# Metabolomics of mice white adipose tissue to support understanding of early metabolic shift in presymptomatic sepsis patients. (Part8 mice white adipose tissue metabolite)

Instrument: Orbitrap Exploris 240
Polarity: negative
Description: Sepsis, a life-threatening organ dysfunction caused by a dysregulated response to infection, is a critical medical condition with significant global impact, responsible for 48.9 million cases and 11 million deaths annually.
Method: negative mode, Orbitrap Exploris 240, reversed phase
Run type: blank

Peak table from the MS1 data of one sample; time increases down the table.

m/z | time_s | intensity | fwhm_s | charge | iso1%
169.925 | 2 | 1.2e5 | 10 | - | -
131.952 | 2 | 1.0e5 | 5 | - | -
349.828 | 2 | 9.2e4 | 4 | - | -
232.931 | 3 | 8.6e4 | 9 | - | -
119.932 | 3 | 3.2e4 | 7 | - | -
102.934 | 4 | 9.6e4 | 42 | - | -
133.907 | 4 | 8.1e4 | 5 | - | -
480.812 | 4 | 2.5e4 | 10 | - | -
194.924 | 4 | 2.6e4 | 21 | - | -
237.908 | 4 | 2.5e4 | 10 | - | -
486.786 | 6 | 2.7e4 | 13 | - | -
174.865 | 6 | 2.9e4 | 8 | - | -
199.887 | 7 | 2.7e4 | 5 | - | -
106.993 | 7 | 2.7e4 | 14 | - | -
184.957 | 8 | 6.6e4 | 18 | - | -
89.941 | 9 | 2.7e4 | 13 | - | -
320.858 | 9 | 4.1e4 | 10 | - | -
330.887 | 10 | 6.0e4 | 17 | - | -
236.759 | 11 | 7.6e4 | 17 | - | -
562.728 | 11 | 3.0e4 | 4 | - | -
198.803 | 11 | 3.2e4 | 13 | - | -
344.829 | 12 | 3.5e4 | 23 | - | -
255.770 | 13 | 5.6e4 | 17 | - | -
328.894 | 14 | 3.1e4 | 16 | - | -
447.815 | 14 | 3.0e4 | 22 | - | -
178.880 | 14 | 7.7e4 | 23 | - | -
257.768 | 14 | 4.1e4 | 11 | - | -
253.773 | 14 | 4.0e4 | 6 | - | -
476.818 | 14 | 3.9e4 | 14 | - | -
342.871 | 14 | 3.1e4 | 30 | - | -
342.832 | 15 | 3.4e4 | 16 | - | -
197.940 | 16 | 1.1e5 | 44 | - | -
260.838 | 16 | 2.7e4 | 29 | - | -
168.946 | 16 | 3.3e4 | 42 | - | -
126.952 | 16 | 3.0e4 | 36 | - | -
178.815 | 16 | 2.6e4 | 21 | - | -
301.885 | 18 | 3.0e4 | 22 | - | -
188.908 | 18 | 3.0e4 | 23 | - | -
171.941 | 18 | 3.0e4 | 16 | - | -
169.945 | 19 | 3.5e4 | 35 | - | -
334.838 | 20 | 1.0e5 | 30 | 1 | 19
200.933 | 20 | 7.5e4 | 43 | - | -
172.938 | 20 | 5.0e4 | 26 | - | -
343.870 | 21 | 2.7e4 | 33 | - | -
199.936 | 21 | 7.3e4 | 35 | - | -
543.803 | 21 | 3.7e4 | 24 | - | -
383.851 | 21 | 3.0e4 | 42 | - | -
416.797 | 22 | 6.3e4 | 30 | 1 | 24
215.926 | 22 | 3.9e4 | 29 | - | -
336.835 | 23 | 4.1e4 | 29 | - | -
459.799 | 23 | 3.4e4 | 30 | - | -
464.796 | 23 | 3.1e4 | 48 | - | -
161.926 | 24 | 4.6e4 | 58 | - | -
196.941 | 24 | 1.1e5 | 47 | - | -
142.947 | 24 | 5.1e4 | 39 | - | -
387.794 | 25 | 3.0e4 | 31 | - | -
424.805 | 25 | 2.9e4 | 34 | - | -
461.795 | 30 | 1.1e5 | 48 | 1 | 27
270.866 | 30 | 3.4e4 | 34 | - | -
315.864 | 32 | 1.1e5 | 47 | - | -
175.942 | 32 | 2.6e4 | 35 | - | -
646.687 | 35 | 2.6e4 | 51 | - | -
455.759 | 37 | 3.9e4 | 32 | - | -
205.936 | 38 | 5.5e4 | 253 | - | -
155.910 | 39 | 7.7e4 | 48 | - | -
226.901 | 39 | 7.7e4 | 51 | - | -
195.907 | 39 | 5.4e4 | 47 | - | -
181.907 | 39 | 2.6e4 | 48 | - | -
107.907 | 40 | 2.9e4 | 70 | - | -
660.710 | 40 | 2.7e4 | 36 | - | -
141.913 | 40 | 5.3e4 | 47 | - | -
151.897 | 40 | 4.8e4 | 50 | - | -
199.805 | 40 | 4.5e4 | 29 | - | -
418.797 | 41 | 3.5e4 | 48 | - | -
101.934 | 42 | 7.8e4 | 5 | - | -
99.926 | 42 | 6.2e4 | 3 | - | -
134.895 | 42 | 5.6e4 | 4 | - | -
121.905 | 42 | 4.6e4 | 4 | - | -
218.867 | 42 | 3.6e4 | 31 | - | -
98.939 | 42 | 3.0e4 | 5 | - | -
117.929 | 42 | 2.9e4 | 32 | - | -
208.934 | 42 | 2.8e4 | 50 | - | -
142.914 | 42 | 2.8e4 | 6 | - | -
174.926 | 42 | 2.7e4 | 4 | - | -
214.893 | 42 | 2.5e4 | 45 | - | -
169.907 | 44 | 8.4e4 | 50 | - | -
220.909 | 44 | 6.5e4 | 45 | - | -
240.872 | 44 | 5.1e4 | 40 | - | -
102.934 | 48 | 7.8e4 | 14 | - | -
117.936 | 48 | 4.9e4 | 23 | - | -
227.901 | 48 | 3.4e4 | 45 | - | -
210.879 | 49 | 6.9e4 | 37 | - | -
295.882 | 49 | 3.2e4 | 29 | - | -
455.786 | 49 | 3.2e4 | 42 | - | -
224.921 | 49 | 3.1e4 | 29 | - | -
352.853 | 52 | 8.4e4 | 46 | - | -
242.888 | 52 | 7.9e4 | 45 | - | -
150.876 | 52 | 3.5e4 | 44 | - | -
171.904 | 53 | 3.1e4 | 51 | - | -
293.885 | 54 | 8.9e4 | 29 | - | -
212.876 | 54 | 2.7e4 | 48 | - | -
332.796 | 55 | 2.5e4 | 14 | - | -
252.916 | 55 | 8.3e4 | 50 | - | -
303.913 | 55 | 6.7e4 | 27 | - | -
148.879 | 57 | 8.7e4 | 52 | - | -
216.871 | 57 | 3.6e4 | 12 | - | -
244.885 | 57 | 2.8e4 | 27 | - | -
248.904 | 58 | 9.2e4 | 51 | - | -
267.887 | 58 | 2.9e4 | 36 | - | -
217.871 | 58 | 2.8e4 | 12 | - | -
299.919 | 58 | 2.6e4 | 39 | - | -
320.864 | 59 | 2.6e4 | 45 | - | -
246.965 | 60 | 5.6e4 | 20 | - | -
466.817 | 61 | 7.1e4 | 5 | - | -
450.844 | 61 | 5.7e4 | 3 | - | -
178.949 | 61 | 5.1e4 | 3 | - | -
437.814 | 61 | 4.6e4 | 5 | - | -
328.894 | 61 | 3.0e4 | 3 | - | -
102.934 | 61 | 9.6e4 | 8 | - | -
275.919 | 61 | 7.5e4 | 37 | - | -
149.937 | 61 | 6.0e4 | 3 | - | -
130.936 | 61 | 5.8e4 | 6 | - | -
99.926 | 61 | 5.5e4 | 7 | - | -
121.904 | 61 | 5.0e4 | 8 | - | -
365.884 | 61 | 5.0e4 | 5 | - | -
322.887 | 61 | 4.8e4 | 4 | - | -
310.857 | 61 | 3.9e4 | 4 | - | -
147.947 | 61 | 3.7e4 | 3 | - | -
147.921 | 61 | 3.5e4 | 3 | - | -
482.812 | 61 | 3.1e4 | 4 | - | -
468.817 | 61 | 2.7e4 | 6 | - | -
134.875 | 62 | 2.7e4 | 7 | - | -
168.836 | 63 | 8.0e4 | 11 | - | -
174.829 | 64 | 3.7e4 | 15 | - | -
265.890 | 64 | 8.5e4 | 31 | - | -
101.934 | 64 | 7.9e4 | 8 | - | -
163.897 | 64 | 7.6e4 | 3 | - | -
115.921 | 64 | 6.1e4 | 3 | - | -
134.895 | 64 | 5.9e4 | 6 | - | -
258.916 | 65 | 3.2e4 | 2 | - | -
191.867 | 66 | 5.5e4 | 11 | - | -
230.766 | 66 | 3.3e4 | 7 | - | -
159.860 | 67 | 6.4e4 | 8 | - | -
322.768 | 67 | 3.4e4 | 5 | - | -
234.762 | 67 | 3.3e4 | 8 | - | -
224.827 | 67 | 3.3e4 | 3 | - | -
200.851 | 67 | 2.9e4 | 8 | - | -
126.952 | 67 | 2.7e4 | 6 | - | -
203.799 | 67 | 1.0e5 | 3 | - | -
275.824 | 67 | 9.8e4 | 4 | - | -
314.736 | 67 | 8.8e4 | 4 | - | -
203.082 | 67 | 8.7e4 | 4 | - | -
102.934 | 67 | 8.5e4 | 9 | - | -
167.841 | 67 | 8.4e4 | 4 | - | -
312.739 | 67 | 6.9e4 | 3 | - | -
158.847 | 67 | 6.1e4 | 4 | - | -
201.071 | 67 | 5.6e4 | 4 | - | -
166.833 | 67 | 5.1e4 | 3 | - | -
143.865 | 67 | 4.8e4 | 7 | - | -
203.087 | 67 | 4.7e4 | 4 | - | -
210.834 | 67 | 4.5e4 | 4 | - | -
316.733 | 67 | 4.4e4 | 4 | - | -
203.074 | 67 | 4.2e4 | 4 | - | -
217.851 | 67 | 4.1e4 | 6 | - | -
223.849 | 67 | 4.1e4 | 4 | - | -
185.875 | 67 | 3.2e4 | 5 | - | -
202.848 | 67 | 3.2e4 | 4 | - | -
222.830 | 67 | 3.0e4 | 4 | - | -
186.853 | 67 | 3.0e4 | 7 | - | -
185.845 | 67 | 2.8e4 | 8 | - | -
222.842 | 67 | 2.7e4 | 4 | - | -
258.819 | 67 | 2.6e4 | 5 | - | -
230.843 | 68 | 1.1e5 | 5 | - | -
265.851 | 68 | 9.3e4 | 6 | - | -
267.848 | 68 | 6.7e4 | 5 | - | -
223.840 | 68 | 5.6e4 | 5 | - | -
145.941 | 68 | 5.0e4 | 35 | - | -
184.856 | 68 | 4.1e4 | 4 | - | -
183.848 | 68 | 3.5e4 | 7 | - | -
232.840 | 68 | 2.5e4 | 6 | - | -
253.784 | 69 | 1.2e5 | 2 | - | -
180.813 | 69 | 1.0e5 | 3 | - | -
283.856 | 69 | 8.6e4 | 10 | - | -
157.863 | 69 | 8.6e4 | 11 | - | -
171.879 | 69 | 7.7e4 | 9 | - | -
141.868 | 69 | 6.4e4 | 10 | - | -
232.764 | 69 | 6.0e4 | 7 | - | -
285.853 | 69 | 5.5e4 | 7 | - | -
173.876 | 69 | 5.3e4 | 9 | - | -
169.823 | 69 | 4.8e4 | 2 | - | -
168.946 | 69 | 2.9e4 | 15 | - | -
217.902 | 69 | 2.7e4 | 8 | - | -
324.765 | 69 | 2.6e4 | 9 | - | -
261.816 | 70 | 1.1e5 | 4 | - | -
171.820 | 70 | 4.9e4 | 3 | - | -
218.868 | 70 | 3.8e4 | 23 | - | -
269.846 | 70 | 2.5e4 | 4 | - | -
187.861 | 71 | 6.8e4 | 7 | - | -
214.880 | 71 | 2.5e4 | 5 | - | -
122.894 | 72 | 1.1e5 | 5 | - | -
85.947 | 72 | 9.2e4 | 8 | - | -
232.859 | 72 | 7.1e4 | 4 | - | -
244.885 | 72 | 6.9e4 | 4 | - | -
224.921 | 72 | 6.2e4 | 5 | - | -
99.926 | 72 | 5.9e4 | 3 | - | -
106.944 | 72 | 5.3e4 | 4 | - | -
101.934 | 72 | 4.9e4 | 6 | - | -
214.893 | 72 | 4.6e4 | 5 | - | -
234.856 | 72 | 4.5e4 | 4 | - | -
146.931 | 72 | 4.1e4 | 5 | - | -
124.891 | 72 | 3.1e4 | 5 | - | -
103.920 | 73 | 5.8e4 | 77 | - | -
215.927 | 73 | 3.3e4 | 6 | - | -
251.002 | 73 | 7.6e4 | 3 | - | -
249.994 | 73 | 5.4e4 | 3 | - | -
206.004 | 73 | 3.7e4 | 3 | - | -
150.071 | 74 | 2.8e4 | 3 | - | -
216.871 | 76 | 3.5e4 | 9 | - | -
265.890 | 77 | 9.9e4 | 14 | - | -
115.921 | 82 | 4.6e4 | 3 | - | -
151.897 | 82 | 4.2e4 | 18 | - | -
102.934 | 82 | 7.8e4 | 12 | - | -
146.931 | 82 | 4.4e4 | 15 | - | -
512.794 | 82 | 3.5e4 | 19 | - | -
100.905 | 82 | 3.1e4 | 5 | - | -
344.866 | 83 | 1.1e5 | 18 | - | -
98.907 | 83 | 8.5e4 | 7 | - | -
326.830 | 83 | 6.7e4 | 26 | - | -
149.887 | 83 | 4.8e4 | 5 | - | -
308.864 | 83 | 4.0e4 | 13 | - | -
328.829 | 83 | 3.6e4 | 11 | - | -
209.927 | 83 | 3.1e4 | 8 | - | -
185.947 | 83 | 2.9e4 | 10 | - | -
320.864 | 83 | 2.9e4 | 11 | - | -
159.916 | 83 | 2.7e4 | 5 | - | -
203.906 | 83 | 2.5e4 | 8 | - | -
172.868 | 84 | 1.1e5 | 10 | - | -
210.884 | 84 | 9.1e4 | 5 | - | -
164.836 | 84 | 8.8e4 | 5 | - | -
138.907 | 84 | 8.4e4 | 5 | - | -
349.868 | 84 | 7.9e4 | 4 | 1 | 13
212.882 | 84 | 6.8e4 | 5 | - | -
339.838 | 84 | 6.5e4 | 5 | - | -
189.858 | 84 | 6.1e4 | 6 | - | -
360.082 | 84 | 5.9e4 | 3 | - | -
183.848 | 84 | 5.8e4 | 6 | - | -
210.950 | 84 | 5.6e4 | 5 | - | -
153.900 | 84 | 5.4e4 | 6 | - | -
92.920 | 84 | 5.3e4 | 5 | - | -
246.955 | 84 | 5.1e4 | 3 | - | -
138.860 | 84 | 4.9e4 | 7 | - | -
297.042 | 84 | 4.9e4 | 3 | - | -
238.858 | 84 | 4.8e4 | 6 | - | -
258.916 | 84 | 4.8e4 | 5 | - | -
163.929 | 84 | 4.3e4 | 5 | - | -
228.960 | 84 | 4.3e4 | 5 | - | -
232.764 | 84 | 4.0e4 | 15 | - | -
207.919 | 84 | 4.0e4 | 5 | - | -
150.983 | 84 | 3.8e4 | 19 | - | -
152.979 | 84 | 3.6e4 | 6 | - | -
461.015 | 84 | 3.5e4 | 3 | - | -
175.942 | 84 | 3.5e4 | 6 | - | -
240.855 | 84 | 2.9e4 | 5 | - | -
208.934 | 84 | 2.7e4 | 20 | - | -
334.864 | 84 | 2.7e4 | 6 | - | -
187.861 | 84 | 9.6e4 | 6 | - | -
257.914 | 84 | 8.5e4 | 21 | - | -
159.869 | 84 | 7.1e4 | 10 | - | -
315.085 | 84 | 6.7e4 | 3 | - | -
197.890 | 84 | 5.7e4 | 7 | - | -
145.941 | 84 | 4.9e4 | 68 | - | -
248.887 | 84 | 4.7e4 | 5 | - | -
193.877 | 84 | 3.9e4 | 8 | - | -
185.845 | 84 | 3.7e4 | 6 | - | -
230.766 | 84 | 2.5e4 | 15 | - | -
199.936 | 85 | 4.4e4 | 30 | - | -
159.887 | 85 | 3.7e4 | 9 | - | -
234.761 | 85 | 3.0e4 | 9 | - | -
229.892 | 86 | 9.9e4 | 3 | - | -
254.976 | 86 | 9.1e4 | 3 | - | -
334.838 | 86 | 6.5e4 | 10 | 1 | 21
255.934 | 86 | 5.6e4 | 3 | - | -
273.900 | 86 | 4.9e4 | 3 | - | -
253.843 | 86 | 4.0e4 | 3 | - | -
183.905 | 86 | 3.9e4 | 3 | - | -
263.872 | 86 | 3.8e4 | 3 | - | -
265.869 | 86 | 3.8e4 | 3 | - | -
208.970 | 86 | 3.6e4 | 3 | - | -
255.840 | 86 | 3.8e4 | 5 | - | -
343.995 | 88 | 7.5e4 | 29 | 1 | 14
416.797 | 88 | 4.0e4 | 51 | - | -
102.934 | 91 | 6.2e4 | 7 | - | -
242.887 | 93 | 1.1e5 | 24 | - | -
162.893 | 93 | 1.1e5 | 6 | - | -
119.908 | 93 | 1.0e5 | 3 | - | -
101.934 | 93 | 8.3e4 | 4 | - | -
498.785 | 93 | 8.3e4 | 32 | - | -
160.893 | 93 | 8.0e4 | 4 | - | -
220.909 | 93 | 7.4e4 | 155 | - | -
159.894 | 93 | 7.1e4 | 4 | - | -
500.785 | 93 | 7.0e4 | 12 | - | -
136.902 | 93 | 6.9e4 | 32 | - | -
115.921 | 93 | 6.9e4 | 5 | - | -
130.936 | 93 | 5.8e4 | 3 | - | -
469.781 | 93 | 5.7e4 | 4 | - | -
156.895 | 93 | 5.5e4 | 7 | - | -
99.926 | 93 | 5.3e4 | 3 | - | -
93.909 | 93 | 5.1e4 | 5 | - | -
163.897 | 93 | 5.1e4 | 4 | - | -
146.931 | 93 | 5.0e4 | 43 | - | -
190.888 | 93 | 4.6e4 | 5 | - | -
342.825 | 93 | 4.6e4 | 22 | - | -
150.876 | 93 | 4.5e4 | 7 | - | -
164.895 | 93 | 4.5e4 | 4 | - | -
158.893 | 93 | 4.2e4 | 4 | - | -
159.860 | 93 | 4.1e4 | 12 | - | -
261.851 | 93 | 4.0e4 | 5 | - | -
432.792 | 93 | 3.7e4 | 4 | - | -
187.889 | 93 | 3.7e4 | 4 | - | -
213.918 | 93 | 3.6e4 | 8 | - | -
191.936 | 93 | 3.5e4 | 4 | - | -
161.894 | 93 | 3.2e4 | 28 | - | -
184.890 | 93 | 3.1e4 | 4 | - | -
502.780 | 93 | 3.0e4 | 7 | - | -
188.888 | 93 | 2.8e4 | 5 | - | -
313.869 | 93 | 2.6e4 | 3 | - | -
148.879 | 94 | 1.2e5 | 35 | - | -
275.919 | 94 | 8.8e4 | 155 | - | -
240.872 | 94 | 8.2e4 | 28 | - | -
461.795 | 94 | 7.8e4 | 32 | 1 | 37
157.863 | 94 | 6.5e4 | 153 | - | -
295.882 | 94 | 5.2e4 | 7 | - | -
455.787 | 94 | 4.6e4 | 51 | - | -
181.908 | 94 | 4.5e4 | 4 | - | -
203.889 | 94 | 3.7e4 | 7 | - | -
75.009 | 95 | 3.3e4 | 164 | - | -
332.796 | 95 | 2.6e4 | 12 | - | -
599.718 | 97 | 2.7e4 | 28 | - | -
102.934 | 98 | 7.9e4 | 13 | - | -
486.787 | 101 | 2.5e4 | 18 | - | -
246.965 | 104 | 3.9e4 | 105 | - | -
173.876 | 105 | 3.7e4 | 151 | - | -
215.905 | 106 | 2.9e4 | 17 | - | -
496.790 | 110 | 5.3e4 | 171 | - | -
453.786 | 112 | 7.2e4 | 165 | 1 | 20
335.862 | 112 | 2.7e4 | 24 | - | -
221.947 | 113 | 7.0e4 | 30 | - | -
554.720 | 113 | 2.7e4 | 21 | - | -
167.928 | 114 | 2.6e4 | 38 | - | -
177.957 | 114 | 3.1e4 | 32 | - | -
275.880 | 115 | 4.6e4 | 69 | - | -
216.871 | 115 | 4.3e4 | 14 | - | -
259.816 | 117 | 2.8e4 | 32 | - | -
199.805 | 122 | 6.2e4 | 37 | - | -
257.819 | 122 | 8.0e4 | 88 | - | -
211.918 | 122 | 4.9e4 | 29 | - | -
102.934 | 124 | 8.0e4 | 17 | - | -
213.889 | 125 | 2.7e4 | 5 | - | -
171.947 | 126 | 5.3e4 | 4 | - | -
134.895 | 128 | 8.4e4 | 3 | - | -
99.926 | 128 | 8.4e4 | 5 | - | -
101.934 | 128 | 8.1e4 | 5 | - | -
163.897 | 128 | 7.2e4 | 3 | - | -
115.921 | 128 | 7.0e4 | 3 | - | -
130.936 | 128 | 5.5e4 | 5 | - | -
121.904 | 128 | 5.3e4 | 5 | - | -
98.939 | 128 | 4.0e4 | 5 | - | -
127.942 | 128 | 3.1e4 | 9 | - | -
142.914 | 128 | 3.0e4 | 9 | - | -
102.934 | 131 | 7.3e4 | 11 | - | -
171.904 | 131 | 2.9e4 | 135 | - | -
119.908 | 134 | 1.1e5 | 6 | - | -
195.811 | 134 | 9.7e4 | 36 | - | -
210.879 | 134 | 6.9e4 | 127 | - | -
203.844 | 134 | 4.9e4 | 77 | - | -
179.842 | 134 | 4.4e4 | 37 | - | -
134.895 | 134 | 3.9e4 | 5 | - | -
197.808 | 134 | 1.2e5 | 66 | - | -
145.881 | 134 | 8.0e4 | 142 | - | -
228.846 | 134 | 8.0e4 | 141 | - | -
101.934 | 134 | 4.9e4 | 6 | - | -
163.897 | 134 | 4.7e4 | 5 | - | -
177.845 | 134 | 4.5e4 | 35 | - | -
255.861 | 134 | 3.1e4 | 25 | - | -
212.877 | 134 | 2.8e4 | 87 | - | -
216.871 | 138 | 3.9e4 | 11 | - | -
165.844 | 139 | 1.0e5 | 139 | - | -
163.897 | 139 | 4.5e4 | 6 | - | -
134.895 | 139 | 4.3e4 | 3 | - | -
102.934 | 142 | 7.0e4 | 10 | - | -
216.871 | 143 | 3.8e4 | 17 | - | -
218.868 | 143 | 3.6e4 | 35 | - | -
228.897 | 143 | 3.1e4 | 86 | - | -
145.941 | 149 | 5.1e4 | 26 | - | -
102.934 | 150 | 7.6e4 | 5 | - | -
657.716 | 150 | 3.2e4 | 15 | - | -
101.934 | 152 | 7.5e4 | 5 | - | -
115.921 | 152 | 5.7e4 | 6 | - | -
134.895 | 152 | 5.3e4 | 7 | - | -
163.897 | 152 | 5.1e4 | 6 | - | -
